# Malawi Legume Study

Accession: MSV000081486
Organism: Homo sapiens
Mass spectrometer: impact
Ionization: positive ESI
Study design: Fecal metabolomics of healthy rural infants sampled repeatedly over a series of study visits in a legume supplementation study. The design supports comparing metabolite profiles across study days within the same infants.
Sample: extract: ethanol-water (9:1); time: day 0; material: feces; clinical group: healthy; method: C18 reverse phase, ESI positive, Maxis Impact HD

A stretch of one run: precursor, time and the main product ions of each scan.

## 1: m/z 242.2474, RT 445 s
(226.8613 100)

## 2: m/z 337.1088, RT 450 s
(337.1048 100)
(331.2184 12)
(303.2413 3)
(312.7641 3)
(324.1987 3)
(218.0864 3)
(127.0777 3)
(282.9781 3)
(123.1141 2)
(157.1244 2)
(335.0900 2)
(335.1288 2)

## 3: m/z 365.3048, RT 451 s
(365.2995 100)
(363.2889 8)
(336.7358 8)
(358.4444 8)
(198.0703 7)
(91.9837 7)
(137.0577 6)
(133.0999 6)
(252.2415 5)
(180.1255 5)
(251.0525 5)
(363.1788 4)
(125.0584 4)
(300.9278 3)

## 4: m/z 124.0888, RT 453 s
(124.0870 100)
(123.0902 13)
(124.0534 7)
(123.9651 6)

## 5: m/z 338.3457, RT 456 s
(125.1327 100)
(156.9948 97)
(185.0055 94)
(149.1090 89)
(338.3448 89)
(111.0814 83)
(184.0764 80)
(265.0977 77)
(156.1393 71)
(203.0158 69)
(254.2432 69)
(142.9986 66)
(174.0978 66)
(199.0057 66)
(321.3247 60)
(128.1075 57)
(184.8877 54)
(239.0563 46)

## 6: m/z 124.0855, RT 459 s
(124.0874 100)
(123.0966 10)
(123.0533 4)

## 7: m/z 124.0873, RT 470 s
(124.0873 100)
(81.0335 7)

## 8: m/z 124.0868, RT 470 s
(124.0871 100)
(83.0636 2)

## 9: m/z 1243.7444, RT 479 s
(366.1411 100)
(204.0866 67)
(536.5073 23)
(168.0637 19)
(367.1502 16)
(878.6221 14)
(186.0739 11)
(264.2662 11)
(1225.7360 9)
(1243.7406 9)
(506.4815 9)
(1215.5966 8)
(518.4694 8)
(690.2503 8)
(253.2659 7)
(528.2012 7)
(357.2058 7)
(205.0887 6)
(367.1078 6)
(1226.7719 6)
(1200.4143 6)
(1226.4658 6)
(175.0307 6)
(530.8350 6)
(784.3987 5)
(1204.0143 5)
(606.3112 5)
(704.5551 5)
(792.3875 5)
(1039.2241 5)
(1085.1626 5)
(1240.5493 5)
(860.6412 5)
(879.6375 5)
(368.1466 5)
(598.8253 5)

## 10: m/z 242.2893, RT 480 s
(242.2864 100)
(86.8945 11)
(136.0842 10)
(216.1220 9)
(178.1333 9)
(139.9363 8)
(163.0444 8)
(162.9920 8)
(199.0876 7)
(200.0834 6)
(141.9734 6)
(173.0936 6)
(222.1559 6)
(139.9896 5)

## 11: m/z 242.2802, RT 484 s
(105.0651 100)
(99.0950 91)
(185.8836 79)
(228.0979 71)
(210.1449 68)
(106.9210 53)
(178.9580 53)
(112.8988 47)

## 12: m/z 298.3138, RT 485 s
(298.3119 100)
(263.2321 14)
(184.8900 12)
(279.2322 9)
(283.0764 8)
(198.0807 8)
(83.0833 7)
(252.8944 7)
(156.1324 7)
(180.9197 7)
(228.9572 7)
(153.1267 6)
(142.0889 6)
(197.0168 6)
(250.8376 5)
(80.9462 4)
(258.8973 4)
(280.2380 4)

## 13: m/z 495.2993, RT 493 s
(495.3040 100)
(184.0733 11)
(105.1074 6)
(80.9484 5)
(90.9775 4)
(111.0850 4)
(242.8303 4)
(255.7338 4)
(215.0498 4)
(378.9822 4)
(398.3725 4)
(194.9987 3)
(322.3508 3)
(153.0060 3)
(404.7617 3)
(475.1471 3)
(310.8274 3)
(420.2956 3)
(191.9058 3)
(458.6659 3)
(267.8109 3)
(453.8234 3)
(493.2207 2)

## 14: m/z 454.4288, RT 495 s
(436.4102 100)
(454.4303 57)
(408.4186 54)
(184.1325 47)
(270.3159 37)
(437.4268 30)
(138.1309 20)
(121.1003 15)
(451.3860 11)
(286.9087 9)
(166.1212 9)
(185.1323 8)
(452.3851 8)
(250.0245 7)
(289.8585 7)
(388.8894 7)
(452.7215 7)
(409.4374 7)
(166.0956 7)
(264.8745 7)
(140.9973 6)
(412.3253 6)
(358.7389 6)
(382.8119 6)
(434.7951 6)
(187.0372 6)
(413.2776 6)
(438.3903 6)
(268.3134 5)
(390.7849 5)
(256.2676 5)
(272.3267 5)
(284.8278 5)
(436.3503 5)
(271.3173 5)
(381.3384 5)

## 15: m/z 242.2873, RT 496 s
(242.2858 100)
(187.1215 6)
(85.0952 5)
(100.1160 5)
(144.0906 5)
(215.0974 5)
(184.8832 4)
(220.8996 4)
(196.9722 4)
(202.8994 4)
(81.0704 4)
(202.8697 4)

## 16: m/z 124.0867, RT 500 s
(124.0868 100)
(83.0607 5)

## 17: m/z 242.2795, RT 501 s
(193.8552 100)
(202.8886 70)
(184.8849 64)

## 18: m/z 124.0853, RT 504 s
(124.0872 100)
(83.0609 5)
(115.9660 1)
(116.9718 1)
(102.9546 1)

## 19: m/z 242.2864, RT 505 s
(242.2881 100)
(184.8832 10)
(161.9701 7)
(202.9027 7)
(238.8940 6)
(200.9715 6)
(133.0653 6)
(238.9215 5)
(240.1436 4)

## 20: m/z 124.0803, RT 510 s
(83.0602 100)

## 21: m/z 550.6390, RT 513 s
(298.3506 100)
(184.8902 30)
(215.1454 29)
(182.8973 27)
(282.2784 24)
(267.1814 21)
(333.3273 20)
(548.3413 20)
(273.0627 19)
(299.2555 19)
(334.9767 18)
(468.0135 18)
(262.9364 18)
(429.3488 18)
(529.4380 18)
(387.8372 17)
(146.0443 16)
(161.1212 16)
(285.8161 16)
(295.2476 16)
(315.1892 16)
(101.0693 16)
(186.1265 16)
(197.1247 16)
(279.2816 15)
(284.8227 15)
(296.2710 15)
(508.1646 15)
(80.9482 14)
(194.9569 14)
(324.2941 14)
(336.8112 14)
(474.0891 14)
(548.6245 14)
(381.1794 14)
(505.2377 14)

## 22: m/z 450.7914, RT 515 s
(450.7950 100)
(264.2746 27)
(195.0185 17)
(436.4194 17)
(405.1783 12)
(270.3189 12)
(284.8166 11)
(442.3697 11)
(356.2465 11)
(154.9979 10)
(196.9789 10)
(432.0863 9)
(334.7645 9)
(436.4684 9)
(312.8104 9)
(95.0881 8)
(226.0707 8)
(441.7749 8)
(253.2768 8)
(184.8953 8)
(261.0259 8)
(321.0552 8)
(376.7698 8)
(255.0457 7)
(222.0249 7)
(282.2995 7)
(383.2750 7)
(346.7827 7)
(126.0942 6)
(448.2991 6)
(238.0158 6)
(382.8365 6)
(206.1969 6)

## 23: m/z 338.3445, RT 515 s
(338.3406 100)
(320.0587 22)
(224.2050 16)
(198.1366 16)
(171.1156 15)
(123.1156 13)
(184.8928 13)
(212.1761 13)
(141.1529 12)
(200.9549 11)

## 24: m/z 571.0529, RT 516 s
(571.0556 100)
(282.2813 14)
(184.8904 12)
(216.9246 12)
(317.2308 11)
(569.3983 9)
(186.1268 8)
(458.3160 8)
(531.9842 8)
(505.6844 8)
(233.1725 7)
(568.5289 7)
(495.5830 7)
(568.6044 7)
(115.0640 6)
(233.1166 6)
(282.8393 6)
(284.1464 6)
(186.1122 6)
(99.0811 6)
(90.9775 6)
(296.9093 6)
(324.8136 6)
(567.7209 6)
(149.1368 5)
(155.0423 5)
(164.0031 5)
(190.8983 5)
(506.6800 5)
(522.6131 5)
(431.7710 5)
(498.2761 5)
(89.0502 5)
(284.9883 5)

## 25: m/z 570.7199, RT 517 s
(570.7183 100)
(117.0920 9)
(81.0316 8)
(184.8869 6)
(284.2990 5)
(564.9097 5)
(568.5728 5)
(244.1719 5)
(230.8984 5)
(233.9578 5)
(395.7935 4)
(532.7550 4)
(540.4609 4)
(374.9910 4)
(80.9432 4)
(285.8171 4)
(228.8878 4)
(317.8790 4)
(326.2860 4)
(524.9402 4)
(300.2396 4)
(350.3924 4)
(352.8019 4)
(311.2993 3)

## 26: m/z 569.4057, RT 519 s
(566.6265 100)
(184.8899 92)
(244.1756 63)
(115.0803 49)
(107.0792 47)
(294.8667 46)
(236.0656 41)
(302.7140 38)
(478.9948 38)
(186.1269 37)
(548.5882 36)
(247.8140 33)
(545.3963 33)
(81.0307 32)
(126.0656 32)
(173.1159 32)
(271.1547 32)
(495.7229 32)
(200.9565 30)
(310.3205 30)
(190.9071 29)
(208.9116 29)
(303.2578 29)
(545.8611 29)
(565.8045 29)
(284.8051 28)

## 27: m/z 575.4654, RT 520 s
(575.4693 100)
(321.2382 13)
(336.9243 11)
(571.7312 10)
(184.8891 10)
(573.4891 7)
(458.7896 7)
(182.8967 6)
(121.9973 6)
(318.0015 6)
(573.3514 6)
(256.7729 6)
(335.2528 6)
(80.9489 5)
(487.7404 5)
(234.0288 5)
(553.6902 5)
(531.2836 5)
(173.0181 5)
(203.0984 5)
(303.2023 5)
(493.7697 5)
(532.3820 5)
(571.4554 5)
(572.0848 5)
(406.7556 4)
(174.0676 4)
(344.7845 4)
(130.0657 4)
(322.2398 4)
(522.6737 4)
(527.4753 4)
(554.4922 4)
(268.9323 4)
(301.2910 4)
(404.7310 4)

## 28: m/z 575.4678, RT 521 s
(575.4653 100)
(573.4998 22)
(184.8889 10)
(573.3533 6)
(326.3898 6)
(200.9505 5)
(217.0381 5)
(222.9788 5)
(573.3846 5)
(197.1976 5)
(572.7349 5)
(398.6905 5)
(147.0125 5)
(162.9153 5)
(343.8052 5)
(431.1310 5)
(226.9549 4)
(295.9742 4)
(307.3057 4)
(321.2343 4)
(369.9005 4)
(403.7352 4)
(573.4237 4)
(284.9067 4)
(322.7827 4)
(402.7257 4)
(572.3979 4)
(275.0573 4)
(325.9073 4)
(347.7900 4)
(396.9354 4)
(455.0404 4)
(509.2736 4)
(572.5055 4)
(157.1265 3)
(164.0088 3)

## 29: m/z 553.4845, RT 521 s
(550.6286 100)
(551.6334 52)
(298.3503 9)
(157.1051 5)
(550.3542 5)
(263.2355 5)
(342.7809 4)
(184.8889 4)
(551.4912 3)
(137.1368 3)
(147.1174 3)
(281.2490 3)
(158.9648 3)
(282.2808 3)
(107.0914 3)
(551.3887 3)
(213.8367 3)
(299.3464 3)
(143.1121 3)
(550.5048 2)
(281.2723 2)
(153.1642 2)
(154.1312 2)
(222.8787 2)
(197.1498 2)
(284.2938 2)
(436.0679 2)
(534.4843 2)
(81.0294 2)
(90.9767 2)
(170.0333 2)
(206.9199 2)
(216.8748 2)
(298.0960 2)
(308.2934 2)
(504.7214 2)

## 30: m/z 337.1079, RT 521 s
(337.1057 100)
(198.9983 5)
(82.9469 5)
(277.1164 4)
(279.1576 4)
(126.0979 4)
(133.1023 4)
(136.0039 4)
(251.0877 4)
(304.3111 4)
(252.8804 3)
(195.1007 3)
(300.8111 3)
(235.1147 3)
(335.1351 3)

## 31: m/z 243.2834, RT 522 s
(85.1004 100)
(203.1018 59)
(184.8881 58)
(226.1926 48)
(225.1411 39)
(220.0026 34)
(204.1133 31)
(134.9771 28)
(162.9086 27)
(165.0092 23)

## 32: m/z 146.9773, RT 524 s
(123.9645 100)
(119.9719 9)
(133.9580 8)
(124.9654 7)
(144.9828 5)

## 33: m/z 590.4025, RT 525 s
(587.5459 100)
(590.4022 91)
(588.5540 31)
(588.4032 15)
(157.1028 12)
(218.9225 11)
(420.9003 11)
(577.0356 11)
(352.8955 10)
(179.1163 10)
(380.9607 9)
(453.8792 9)
(211.1526 8)
(421.2250 8)
(587.4395 8)
(588.6132 8)
(216.9254 8)
(226.9385 8)
(292.3084 8)
(334.8853 8)
(456.8485 8)
(562.1921 8)
(584.9208 8)
(185.0645 8)
(314.8337 8)
(546.5903 8)
(588.8528 8)
(499.7539 7)
(293.2173 7)
(346.7827 7)
(459.4586 7)
(553.8303 7)
(190.9047 7)
(299.1435 7)
(526.0952 7)
(167.1005 6)

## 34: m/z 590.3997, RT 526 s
(590.4026 100)
(587.5515 67)
(588.5551 36)
(184.8875 8)
(588.3893 7)
(284.8108 7)
(425.2727 6)
(585.4104 6)
(588.7208 6)
(488.9599 5)
(157.1044 5)
(233.1804 5)
(384.7464 5)
(353.8043 4)
(420.7981 4)
(139.1308 4)
(299.1390 4)
(439.1453 4)
(570.3995 4)
(282.8248 4)
(310.3378 4)
(524.8378 4)
(82.9454 4)
(411.6629 4)
(425.7404 4)
(587.5037 4)
(190.8870 4)
(338.3774 4)
(190.9719 3)
(587.1923 3)
(338.1424 3)
(561.9676 3)

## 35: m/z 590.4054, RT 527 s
(590.4008 100)
(587.5529 65)
(588.5516 33)
(184.8875 9)
(284.8116 6)
(233.1753 5)
(587.4916 5)
(349.1714 5)
(550.0986 4)
(458.3169 4)
(327.3327 4)
(456.8350 4)
(518.4313 4)
(216.9283 4)
(389.2512 4)
(352.1076 4)
(588.7541 4)
(117.0744 4)
(186.1283 4)
(200.9817 3)
(570.7320 3)
(90.9749 3)
(168.0420 3)
(236.2337 3)
(423.7788 3)
(146.9113 3)
(199.8927 3)
(313.2012 3)

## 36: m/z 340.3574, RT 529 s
(340.3555 100)
(317.1576 12)
(335.2149 11)
(112.0820 11)
(338.3425 11)
(287.7453 10)
(121.1011 8)
(255.2414 8)
(140.1249 7)
(102.0915 7)
(338.1125 7)
(209.0782 6)
(88.0776 6)
(228.8929 6)
(125.0308 5)
(175.0366 5)

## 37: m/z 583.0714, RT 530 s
(184.8892 100)
(215.1515 60)
(117.0895 56)
(273.1854 48)
(80.9486 46)
(186.1261 45)
(216.1489 35)
(284.3065 33)
(554.8871 29)
(229.1496 25)
(209.1894 24)
(401.9380 24)
(219.0484 23)
(247.8348 23)
(313.2038 23)
(379.2440 23)
(413.1151 23)
(525.3621 23)
(81.0280 23)
(268.8222 23)
(380.2378 23)
(403.2672 23)
(438.2918 23)
(535.6980 23)
(90.9777 21)
(121.1038 21)
(564.5526 21)
(250.8514 20)
(282.2952 20)
(175.1335 19)
(281.0000 19)
(434.6586 19)
(523.3106 19)
(580.6133 19)
(223.1264 19)
(263.2270 19)

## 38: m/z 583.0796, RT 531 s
(215.1443 100)
(117.0891 87)
(267.1783 67)
(99.0808 64)
(416.7816 64)
(186.1250 61)
(283.2767 55)
(310.7686 55)
(247.8354 53)
(248.8656 53)
(444.1825 53)
(526.3582 53)
(299.1176 52)
(101.1002 49)
(299.3083 49)
(246.8651 48)
(298.1684 48)
(424.7508 48)
(342.9019 45)
(349.2607 45)
(371.2081 45)
(81.0305 44)
(184.8916 44)
(190.9011 43)
(284.8171 41)
(518.6648 41)
(157.1083 40)
(495.8106 40)
(293.2675 39)
(414.9750 39)
(185.8846 37)
(244.1682 37)
(269.8706 37)
(273.1825 37)
(284.1527 37)
(563.5552 37)

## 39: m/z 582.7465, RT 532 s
(81.0315 100)
(175.1388 97)
(186.1289 75)
(261.1302 66)
(80.9467 59)
(471.2578 51)
(331.2256 49)
(302.2121 43)
(305.1785 43)
(248.8664 42)
(537.2452 42)
(101.0972 41)
(369.8040 41)
(444.9010 39)
(182.8963 38)
(291.2267 38)
(522.4615 38)
(289.2129 35)
(524.3488 35)
(117.0894 34)
(299.3109 34)
(580.0359 34)
(191.9016 33)
(299.1414 33)
(468.7162 33)
(308.3073 32)
(350.9798 32)
(115.0711 30)
(400.2534 30)
(489.3271 30)
(525.8422 30)
(559.3230 30)
(216.9199 29)
(284.8256 29)
(446.9748 29)

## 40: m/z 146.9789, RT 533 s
(123.9647 100)
(146.9784 25)
(133.9603 12)
(121.9694 6)
(105.9500 4)
(123.9135 3)
